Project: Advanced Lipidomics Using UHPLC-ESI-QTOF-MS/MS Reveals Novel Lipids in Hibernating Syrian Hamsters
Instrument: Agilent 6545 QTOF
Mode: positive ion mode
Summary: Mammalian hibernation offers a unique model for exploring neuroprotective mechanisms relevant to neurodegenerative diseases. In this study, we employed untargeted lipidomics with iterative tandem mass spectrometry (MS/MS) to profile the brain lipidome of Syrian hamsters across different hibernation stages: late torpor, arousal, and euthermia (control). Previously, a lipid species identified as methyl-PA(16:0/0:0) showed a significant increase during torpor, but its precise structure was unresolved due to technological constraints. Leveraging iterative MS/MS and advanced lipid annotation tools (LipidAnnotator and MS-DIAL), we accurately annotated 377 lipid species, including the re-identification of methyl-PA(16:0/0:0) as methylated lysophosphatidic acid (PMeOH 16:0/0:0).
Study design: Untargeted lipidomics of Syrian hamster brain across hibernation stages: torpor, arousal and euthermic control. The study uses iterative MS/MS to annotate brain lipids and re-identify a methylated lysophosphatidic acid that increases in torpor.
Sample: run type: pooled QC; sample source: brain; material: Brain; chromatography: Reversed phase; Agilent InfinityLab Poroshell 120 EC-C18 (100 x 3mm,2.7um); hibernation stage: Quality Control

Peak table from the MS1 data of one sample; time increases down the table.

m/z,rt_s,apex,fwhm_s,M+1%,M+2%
1556.159,697,1.9e3,4,98,-
863.561,697,1.0e3,16,-,-
876.646,697,7.6e2,9,-,-
555.535,698,4.7e3,5,-,-
833.699,698,2.5e3,5,-,-
601.519,698,1.6e3,5,-,-
838.711,698,1.6e3,4,-,-
605.550,698,1.6e3,4,-,-
904.647,698,1.2e3,9,-,-
636.557,699,5.1e3,9,49,-
738.541,699,4.1e3,6,-,-
892.652,699,2.3e3,4,-,-
590.548,699,2.2e3,4,-,-
760.523,699,1.6e3,4,-,-
598.576,699,1.5e3,5,-,-
600.518,699,9.7e2,6,-,-
768.635,700,8.2e3,5,71,23
922.700,700,7.6e3,5,55,-
798.538,700,4.1e3,9,49,-
512.415,700,4.0e3,463,-,-
822.538,700,3.1e3,4,57,-
340.393,700,2.1e3,115,-,-
658.510,700,1.8e3,403,51,-
151.096,700,1.8e3,144,-,-
729.599,700,1.4e3,10,-,-
333.334,700,1.4e3,59,-,-
764.570,701,6.0e3,14,-,-
391.284,701,5.5e3,50,28,-
423.336,701,5.1e3,14,-,-
916.646,701,3.4e3,5,59,-
582.555,701,3.3e3,6,-,-
449.338,701,3.1e3,16,35,-
885.675,701,2.9e3,6,60,-
567.547,701,2.7e3,15,-,-
632.593,701,2.4e3,6,-,-
898.553,701,2.0e3,5,-,-
786.538,701,1.8e3,5,-,-
594.587,701,1.4e3,7,-,-
429.376,701,1.2e3,13,-,-
702.650,702,6.5e3,6,50,-
409.321,702,5.8e3,13,26,-
443.305,702,5.0e3,14,30,-
429.290,702,4.6e3,14,32,-
457.321,702,3.6e3,14,42,-
788.557,702,3.2e3,5,-,-
388.394,702,2.7e3,423,35,-
437.352,702,2.5e3,13,-,-
787.553,702,2.2e3,16,-,-
713.569,702,1.7e3,11,-,-
682.629,702,1.5e3,25,-,-
104.992,702,1.5e3,15,-,-
884.686,702,1.4e3,5,-,-
435.266,702,1.3e3,57,-,-
350.327,702,1.2e3,63,-,-
405.368,702,1.1e3,15,-,-
327.202,702,1.0e3,7,-,-
465.388,702,9.3e2,8,-,-
482.405,703,6.8e3,426,31,-
526.431,703,4.9e3,422,-,-
430.389,703,4.6e3,386,33,-
371.317,703,4.4e3,55,28,-
496.421,703,4.1e3,418,36,-
641.512,703,3.0e3,7,-,-
888.570,703,2.9e3,15,61,-
599.536,703,2.3e3,4,-,-
584.473,703,2.2e3,419,-,-
419.315,703,2.0e3,26,-,-
862.555,703,1.9e3,20,-,-
910.549,703,1.6e3,18,-,-
563.466,703,1.6e3,6,-,-
699.631,703,1.5e3,4,-,-
855.655,703,1.4e3,6,-,-
585.478,703,1.4e3,57,-,-
677.587,703,1.4e3,6,-,-
699.552,703,1.4e3,20,-,-
112.095,703,1.2e3,13,-,-
725.603,703,1.1e3,8,-,-
399.355,703,1.0e3,16,-,-
565.566,704,8.0e3,7,40,-
791.602,704,7.9e3,5,56,-
580.567,704,7.8e3,5,-,-
898.700,704,6.5e3,7,61,-
395.305,704,6.3e3,14,24,-
602.548,704,5.8e3,5,-,-
884.728,704,4.9e3,6,-,-
562.556,704,4.5e3,4,-,-
627.492,704,3.9e3,13,-,-
881.564,704,3.6e3,25,67,33
614.483,704,3.5e3,416,-,-
628.498,704,3.2e3,39,41,-
540.447,704,3.1e3,420,42,-
149.023,704,3.0e3,223,-,-
853.678,704,2.9e3,8,-,-
408.368,704,2.9e3,413,-,-
862.632,704,2.5e3,5,51,-
385.379,704,2.3e3,18,-,-
241.003,704,2.2e3,11,-,-
641.544,704,1.6e3,28,-,-
415.274,704,1.5e3,10,-,-
477.368,704,1.4e3,12,-,-
388.317,704,1.3e3,9,-,-
684.566,704,1.1e3,12,-,-
463.316,704,1.1e3,10,-,-
603.506,704,1.1e3,7,-,-
831.693,705,8.2e3,5,57,-
444.379,705,4.8e3,16,31,-
652.633,705,4.6e3,7,43,-
648.556,705,4.1e3,7,44,-
452.394,705,3.9e3,426,-,-
605.455,705,3.8e3,18,-,-
394.352,705,3.6e3,442,32,-
653.512,705,2.7e3,4,-,-
856.653,705,2.3e3,4,-,-
880.688,705,1.7e3,7,-,-
557.447,705,1.6e3,39,-,-
391.350,705,1.5e3,15,-,-
213.009,705,1.5e3,5,-,-
469.393,705,1.4e3,417,-,-
268.998,705,1.4e3,8,-,-
105.028,705,1.3e3,7,-,-
506.392,705,1.2e3,52,-,-
401.348,705,1.1e3,13,-,-
242.284,705,1.1e3,18,-,-
725.642,705,9.5e2,4,-,-
647.501,706,4.6e3,4,-,-
570.457,706,4.0e3,423,40,44
850.571,706,3.7e3,5,-,-
369.384,706,3.3e3,93,-,-
896.730,706,2.2e3,4,-,-
527.435,706,2.0e3,422,-,-
494.566,706,2.0e3,20,-,-
625.520,706,1.7e3,4,-,-
377.330,706,1.5e3,433,-,-
479.405,706,1.2e3,8,-,-
871.626,706,1.1e3,9,-,-
456.285,706,1.1e3,14,-,-
554.531,706,1.0e3,9,-,-
571.432,706,8.9e2,10,-,-
427.388,706,8.8e2,10,-,-
589.530,707,7.4e3,6,44,-
438.379,707,6.1e3,452,32,-
768.589,707,3.7e3,9,-,-
793.630,707,2.9e3,4,-,-
579.537,707,2.6e3,4,-,-
586.463,707,1.1e3,14,-,-
409.373,707,9.8e2,10,-,-
298.347,707,9.7e2,6,-,-
464.430,707,9.6e2,8,-,-
607.569,707,9.0e2,5,-,-
823.570,708,6.3e3,4,-,-
464.358,708,6.2e3,468,-,-
673.518,708,6.1e3,4,50,-
906.557,708,5.5e3,5,55,-
419.352,708,4.5e3,5,-,-
468.389,708,4.1e3,457,-,-
689.491,708,3.0e3,4,-,-
623.564,708,2.8e3,5,-,-
531.476,708,2.5e3,5,-,-
779.656,708,2.2e3,4,-,-
922.551,708,2.1e3,5,-,-
605.551,708,2.0e3,4,-,-
909.532,708,1.7e3,6,-,-
711.593,708,9.9e2,9,-,-
704.559,709,7.9e3,4,-,-
994.716,709,7.1e3,4,-,-
972.734,709,4.3e3,4,-,-
447.347,709,2.4e3,22,40,-
606.578,709,2.4e3,4,-,-
644.494,709,1.9e3,422,-,-
425.366,709,1.4e3,425,-,-
140.126,709,1.2e3,16,-,-
421.361,709,9.7e2,53,-,-
794.604,710,6.6e3,4,-,-
649.516,710,5.9e3,4,-,-
693.535,710,4.3e3,3,-,-
685.584,710,3.3e3,4,-,-
651.534,710,3.3e3,5,50,-
606.458,710,1.5e3,15,-,-
558.437,710,1.2e3,19,-,-
869.680,711,6.7e3,5,-,-
653.550,711,3.0e3,7,-,-
786.602,711,2.6e3,7,-,-
771.643,711,2.4e3,12,-,-
714.588,711,2.3e3,28,-,-
1508.136,711,2.2e3,4,-,-
742.614,711,2.1e3,24,-,-
1510.150,711,2.1e3,4,-,-
659.406,711,1.6e3,4,-,-
609.593,711,1.5e3,11,-,-
544.455,711,1.2e3,20,-,-
806.673,712,6.1e3,4,-,-
551.504,712,5.4e3,4,-,-
1604.238,712,4.8e3,4,-,-
711.602,712,3.4e3,5,-,-
712.599,712,3.0e3,5,-,-
564.430,712,1.3e3,18,-,-
172.115,712,9.4e2,15,-,-
924.716,713,6.2e3,4,62,-
878.662,713,3.4e3,4,-,-
531.407,713,2.9e3,22,-,-
